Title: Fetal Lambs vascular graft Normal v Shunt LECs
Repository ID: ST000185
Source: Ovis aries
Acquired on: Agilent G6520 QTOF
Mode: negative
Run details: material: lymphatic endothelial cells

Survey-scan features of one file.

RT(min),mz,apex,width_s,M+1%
11.04,681.957,2.0e3,36,-
11.04,924.931,1.8e3,28,-
11.04,704.920,1.6e3,25,-
11.04,707.947,1.5e3,29,-
11.04,1076.926,1.4e3,5,-
11.06,854.919,2.4e3,18,-
11.06,797.013,2.2e3,11,-
11.06,736.945,2.2e3,36,-
11.06,936.915,2.1e3,37,57
11.06,878.969,1.3e3,11,-
11.08,283.264,3.8e3,748,23
11.08,842.924,2.4e3,21,-
11.08,739.972,1.6e3,17,-
11.08,814.910,1.3e3,19,-
11.09,221.020,4.1e3,55,-
11.09,706.945,3.1e3,21,-
11.09,894.909,1.9e3,22,-
11.09,1024.922,1.3e3,13,-
11.11,958.960,2.2e3,18,-
11.11,667.944,1.8e3,28,-
11.11,812.907,1.6e3,25,-
11.11,765.975,1.5e3,26,-
11.13,300.958,2.6e3,22,-
11.13,760.925,2.3e3,16,-
11.13,195.813,2.0e3,7,-
11.13,678.917,1.7e3,5,-
11.13,763.950,1.4e3,19,-
11.13,471.025,1.4e3,14,-
11.13,928.944,1.3e3,17,-
11.14,207.069,3.3e3,39,-
11.14,428.020,1.9e3,44,-
11.14,601.967,1.4e3,35,-
11.14,896.914,1.4e3,24,-
11.16,668.959,3.8e3,39,-
11.16,922.902,2.0e3,32,-
11.16,758.925,1.6e3,15,-
11.16,166.994,1.5e3,60,-
11.16,727.940,1.3e3,23,-
11.18,734.932,4.0e3,39,-
11.18,248.990,3.8e3,39,-
11.18,788.934,3.5e3,43,-
11.18,1004.906,1.8e3,26,-
11.18,976.896,1.5e3,27,-
11.18,479.976,1.4e3,54,-
11.18,809.934,1.4e3,16,-
11.19,389.026,1.5e3,16,-
11.21,898.927,2.2e3,4,-
11.21,908.908,2.0e3,36,-
11.21,990.904,1.9e3,34,-
11.23,480.988,2.8e3,41,-
11.23,411.990,2.5e3,92,-
11.23,676.922,1.4e3,11,-
11.24,628.966,4.4e3,37,-
11.24,828.923,1.7e3,26,-
11.24,1062.911,1.5e3,18,-
11.24,693.936,1.5e3,21,-
11.24,254.900,1.4e3,26,-
11.26,938.923,1.8e3,12,-
11.26,855.953,1.7e3,25,-
11.26,176.047,1.6e3,32,-
11.28,552.039,2.0e3,11,-
11.28,679.933,1.4e3,21,-
11.29,816.934,3.5e3,38,-
11.29,174.828,2.6e3,90,-
11.29,194.989,2.4e3,38,-
11.29,924.915,1.7e3,11,-
11.31,840.902,2.0e3,21,58
11.31,562.987,1.7e3,33,-
11.33,706.948,3.4e3,8,-
11.33,691.954,1.5e3,12,-
11.33,722.931,1.5e3,10,-
11.33,662.913,1.4e3,10,-
11.33,780.921,1.3e3,17,-
11.33,787.919,1.3e3,18,-
11.34,464.961,4.2e3,52,-
11.34,898.937,2.6e3,8,-
11.34,572.947,2.0e3,26,-
11.34,667.949,1.8e3,9,-
11.34,744.916,1.4e3,7,-
11.34,761.925,1.4e3,35,-
11.36,316.983,2.2e3,55,-
11.36,880.900,1.5e3,13,61
11.36,725.961,1.5e3,12,-
11.36,962.902,1.4e3,27,-
11.36,234.999,1.3e3,11,-
11.38,828.904,1.9e3,6,-
11.39,168.836,4.5e3,108,-
11.39,774.927,2.8e3,24,-
11.39,758.910,1.8e3,16,-
11.39,746.916,1.7e3,26,-
11.39,814.902,1.4e3,8,-
11.41,382.961,4.8e3,65,-
11.41,586.958,3.5e3,40,-
11.41,706.943,3.4e3,19,-
11.41,894.895,2.1e3,20,-
11.41,826.911,1.9e3,36,-
11.41,640.935,1.4e3,12,-
11.41,881.016,1.3e3,31,-
11.43,720.939,3.6e3,42,-
11.43,572.940,1.9e3,13,-
11.43,786.922,1.8e3,37,-
11.43,908.894,1.8e3,11,-
11.43,880.884,1.6e3,7,-
11.43,128.032,1.4e3,7,-
11.43,585.941,1.3e3,26,-
11.44,652.931,3.7e3,38,-
11.44,225.099,3.3e3,23,-
11.44,692.924,2.8e3,39,-
11.44,398.985,2.8e3,47,-
11.44,422.957,2.0e3,25,-
11.44,678.912,1.8e3,11,57
11.46,504.953,3.7e3,40,-
11.46,744.901,2.4e3,41,-
11.46,812.893,2.0e3,23,-
11.46,784.886,1.6e3,4,-
11.46,796.873,1.5e3,6,-
11.46,259.112,1.4e3,34,-
11.48,598.952,4.7e3,90,28
11.48,638.938,3.6e3,52,24
11.48,570.925,3.5e3,45,-
11.48,690.903,2.7e3,56,-
11.48,772.909,2.2e3,27,-
11.48,918.851,1.5e3,5,-
11.48,490.932,1.4e3,24,-
11.48,664.899,1.3e3,13,-
11.49,300.958,3.7e3,18,-
11.49,956.967,3.3e3,25,-
11.49,730.890,2.5e3,24,-
11.49,610.916,2.3e3,36,-
11.49,704.916,2.2e3,28,-
11.49,254.899,1.8e3,25,-
11.49,702.881,1.6e3,16,-
11.49,770.864,1.4e3,17,-
11.49,956.812,1.4e3,9,-
11.51,624.929,3.5e3,77,29
11.51,662.899,2.7e3,50,-
11.51,422.949,2.6e3,54,-
11.51,528.913,2.4e3,53,-
11.51,340.949,2.2e3,28,-
11.51,676.887,2.0e3,16,-
11.53,608.897,3.5e3,48,-
11.53,648.889,2.4e3,50,-
11.53,324.918,1.5e3,12,-
11.53,836.850,1.4e3,12,-
11.53,315.973,1.3e3,45,-
11.54,218.949,2.4e3,15,-
11.54,329.987,2.3e3,84,-
11.54,686.869,1.9e3,50,-
11.54,634.884,1.7e3,40,-
11.56,542.926,4.6e3,56,-
11.56,488.921,3.0e3,55,-
11.58,556.940,4.1e3,70,-
11.58,300.961,3.4e3,10,-
11.58,622.911,3.1e3,57,-
11.58,632.859,2.2e3,22,-
11.58,714.864,1.9e3,13,-
11.58,796.857,1.6e3,8,-
11.58,514.892,1.3e3,8,-
11.59,866.006,3.5e3,192,33
11.59,378.922,3.2e3,12,-
11.59,594.888,2.3e3,49,-
11.59,632.870,2.0e3,8,-
11.59,672.855,2.0e3,48,-
11.61,983.993,2.2e3,33,-
11.61,754.851,1.6e3,24,-
11.61,574.895,1.5e3,18,-
11.61,606.001,1.5e3,6,-
11.61,397.973,1.3e3,21,-
11.61,235.181,1.3e3,80,-
11.63,550.859,2.8e3,56,-
11.63,574.822,2.0e3,10,-
11.63,728.870,1.7e3,13,-
11.63,670.841,1.5e3,51,-
11.64,308.098,3.5e3,14,-
11.64,498.898,2.8e3,66,-
11.64,566.888,2.4e3,55,-
11.64,588.837,2.2e3,54,-
11.64,604.866,2.1e3,46,-
11.64,258.943,1.6e3,21,-
11.64,596.896,1.5e3,13,-
11.64,912.775,1.3e3,9,-
11.64,514.899,1.3e3,14,-
11.66,195.050,3.2e3,22,-
11.66,580.899,2.7e3,55,-
11.66,512.884,2.2e3,35,-
11.66,324.925,1.6e3,7,-
11.66,758.765,1.6e3,7,-
11.66,710.838,1.5e3,13,-
11.66,430.881,1.4e3,60,-
11.66,540.820,1.4e3,4,-
11.66,860.803,1.4e3,13,-
11.68,460.923,4.1e3,67,-
11.68,444.894,3.9e3,59,-
11.68,99.006,2.1e3,174,-
11.68,574.819,1.9e3,52,-
11.68,738.821,1.5e3,26,-
11.68,782.853,1.3e3,19,-
11.69,546.826,3.2e3,43,-
11.69,564.872,3.0e3,58,-
11.69,704.903,1.8e3,39,-
11.69,868.757,1.6e3,17,-
11.69,470.869,1.5e3,54,-
11.69,1080.692,1.4e3,22,-
11.71,540.909,3.9e3,61,-
11.71,296.918,3.2e3,53,-
11.71,522.865,2.0e3,29,-
11.71,826.749,1.7e3,8,-
11.71,552.877,1.5e3,16,-
11.71,614.816,1.4e3,15,-
11.71,367.880,1.3e3,8,-
11.71,898.776,1.3e3,10,-
11.71,786.769,1.3e3,14,-
11.73,190.955,3.4e3,64,-
11.73,406.920,2.8e3,31,-
11.73,484.886,2.6e3,45,-
11.73,628.834,1.8e3,28,-
11.73,590.854,1.7e3,21,-
11.73,162.967,1.6e3,42,-
11.73,796.842,1.4e3,13,-
11.73,680.782,1.3e3,9,-
11.73,974.729,1.3e3,14,-
11.74,526.897,3.5e3,50,-
11.74,468.856,2.8e3,61,-
11.74,402.880,2.4e3,60,-
11.74,446.911,2.0e3,56,-
11.74,508.849,1.9e3,53,-
11.74,247.983,1.7e3,14,-
11.74,536.848,1.4e3,39,-
11.74,1186.657,1.3e3,24,-
11.76,378.921,3.6e3,63,-
11.76,254.899,2.1e3,13,-
11.76,758.755,1.8e3,22,-
11.76,864.729,1.7e3,23,-
11.76,714.863,1.3e3,42,-
11.78,218.949,2.3e3,27,-
11.78,218.983,1.7e3,27,-
11.78,998.686,1.6e3,16,-
11.79,324.921,1.8e3,5,-
11.79,173.006,1.8e3,28,-
11.79,662.905,1.7e3,10,-
11.81,398.796,1.8e3,36,-
11.81,347.884,1.7e3,22,-
11.83,207.006,1.9e3,11,-
11.83,364.907,1.5e3,36,-
11.84,258.940,1.5e3,25,-
11.86,652.790,2.1e3,20,-
11.86,176.053,1.6e3,26,-
11.86,593.897,1.3e3,16,-
11.88,178.059,1.9e3,28,-
11.88,519.981,1.5e3,11,-
11.89,254.900,2.6e3,235,-
11.89,631.881,2.0e3,7,-
11.93,525.912,2.7e3,26,-
11.93,359.037,2.4e3,10,-
11.93,570.945,2.4e3,9,-
11.93,464.980,2.1e3,10,-
11.93,504.964,1.9e3,15,-
11.93,276.006,1.8e3,19,-
11.93,594.895,1.7e3,9,-
11.93,652.930,1.5e3,8,-
11.93,737.849,1.4e3,8,-
11.93,318.020,1.3e3,10,-
11.94,697.848,3.1e3,28,-
11.94,241.092,2.4e3,50,-
11.94,463.973,1.3e3,17,-
11.96,443.394,1.7e3,12,-
11.96,324.925,1.5e3,15,-
11.96,601.991,1.4e3,9,-
11.96,716.914,1.4e3,7,-
11.98,570.934,2.2e3,21,-
11.98,324.093,1.7e3,15,-
11.98,252.903,1.6e3,61,-
11.98,546.972,1.4e3,9,-
11.98,381.970,1.4e3,22,-
11.99,414.030,1.5e3,26,-
11.99,910.780,1.4e3,39,-
12.01,255.107,2.4e3,29,-
12.01,586.957,1.5e3,24,-
12.03,464.973,1.8e3,16,-
12.03,340.949,1.5e3,6,-
12.06,512.885,1.6e3,23,-
12.06,244.964,1.5e3,26,-
12.08,406.920,2.4e3,7,-
12.08,252.905,2.0e3,12,-
12.08,522.862,1.5e3,7,-
12.08,586.948,1.5e3,14,-
12.09,956.978,2.7e3,11,-
12.09,881.023,1.5e3,33,-
12.13,504.956,2.2e3,17,-
12.16,605.996,1.5e3,50,-
12.16,728.873,1.4e3,4,-
12.18,540.819,1.6e3,33,-
12.19,956.965,2.7e3,9,-
12.19,406.924,1.9e3,13,-
12.19,347.884,1.6e3,44,-
12.19,264.042,1.5e3,15,-
12.21,666.928,1.9e3,25,-
12.21,706.968,1.6e3,22,-
12.21,680.925,1.6e3,16,-
12.21,522.866,1.5e3,31,-
12.23,652.924,1.6e3,23,-
12.26,1015.992,1.4e3,37,-
12.29,124.015,2.4e3,20,-
12.31,956.976,3.0e3,26,-
12.31,136.872,1.9e3,53,-
12.31,162.967,1.9e3,22,-
12.31,580.905,1.6e3,6,-
12.31,333.057,1.6e3,11,-
12.33,248.982,4.0e3,13,-
12.33,217.002,2.3e3,45,-
12.33,252.903,2.1e3,52,-
12.33,398.796,2.0e3,102,-
12.33,706.980,1.7e3,19,-
12.33,235.004,1.3e3,16,-
12.34,373.020,2.2e3,8,-
12.34,607.908,1.3e3,37,-
12.36,218.972,1.4e3,8,-
12.38,279.234,2.3e3,8,-
12.38,162.971,1.6e3,8,-
12.38,569.348,1.3e3,9,-
12.41,569.937,1.6e3,55,-
12.43,519.992,2.0e3,33,-
12.44,803.813,3.0e3,14,-
12.44,526.903,2.4e3,28,-
12.44,622.907,1.7e3,4,-
12.44,649.918,1.4e3,27,-
12.46,154.012,4.0e3,18,-
12.46,593.900,1.5e3,19,-
12.46,662.914,1.5e3,9,-
12.46,138.869,1.4e3,116,-
12.48,463.973,1.9e3,26,-
12.48,259.976,1.8e3,18,-
12.49,221.017,3.9e3,41,-
12.49,602.347,1.8e3,13,-
12.49,300.968,1.7e3,6,-
12.51,553.908,2.5e3,27,-
12.51,635.912,1.6e3,21,-
12.51,209.013,1.4e3,12,-
12.53,381.971,2.5e3,24,-
12.53,558.905,1.9e3,13,-
12.53,410.406,1.8e3,15,-
12.53,545.971,1.8e3,31,-
12.53,471.904,1.3e3,13,-
12.54,519.994,2.3e3,9,-
12.54,288.000,2.1e3,9,-
12.54,611.950,2.0e3,13,-
12.54,569.932,1.4e3,8,-
12.56,372.026,4.2e3,24,-
12.56,341.980,4.1e3,23,-
12.56,477.988,2.6e3,27,-
12.56,423.981,2.4e3,29,-
12.56,414.035,2.3e3,30,-
12.56,548.443,2.3e3,13,-
12.56,400.024,1.7e3,16,-
12.56,486.924,1.6e3,30,-
12.56,696.937,1.6e3,8,-
12.58,332.032,4.7e3,27,-
12.58,761.984,3.0e3,12,-
12.58,501.949,2.7e3,25,-
12.58,373.047,2.4e3,14,-
12.58,707.385,2.3e3,13,-
12.58,285.998,2.1e3,19,-
12.58,740.376,2.1e3,12,-
12.58,793.358,2.0e3,16,-
12.58,528.078,1.9e3,7,-
12.58,584.960,1.9e3,19,-
12.58,559.989,1.8e3,56,-
12.58,643.953,1.6e3,12,-
12.58,624.963,1.5e3,9,-
12.58,536.030,1.4e3,21,-
12.58,635.918,1.4e3,6,-
12.58,307.980,1.4e3,22,-
12.58,941.846,1.3e3,12,-
12.59,782.902,3.7e3,14,-
12.59,716.926,3.7e3,18,-
12.59,276.006,3.3e3,22,-
12.59,528.446,3.0e3,9,44
12.59,505.917,2.7e3,9,-
12.59,687.397,2.3e3,12,-
12.59,623.951,2.3e3,8,-
12.59,222.033,2.2e3,29,-
12.59,696.016,2.2e3,6,-
12.59,495.459,2.2e3,11,-
12.59,447.943,2.1e3,33,-
12.59,318.019,2.0e3,24,-
12.59,102.056,2.0e3,15,-
12.59,590.052,1.8e3,7,-
12.59,259.128,1.8e3,9,-
12.59,867.949,1.7e3,10,-
12.59,518.993,1.7e3,6,-
12.59,593.894,1.5e3,12,-
12.59,846.347,1.4e3,7,-
12.59,813.354,1.4e3,18,-
12.59,652.964,1.4e3,8,-
12.59,586.992,1.3e3,9,-
12.61,395.986,4.2e3,25,-
12.61,228.049,2.8e3,17,-
12.61,327.999,2.5e3,34,-
12.61,581.427,2.4e3,12,43
12.61,801.981,2.3e3,6,-
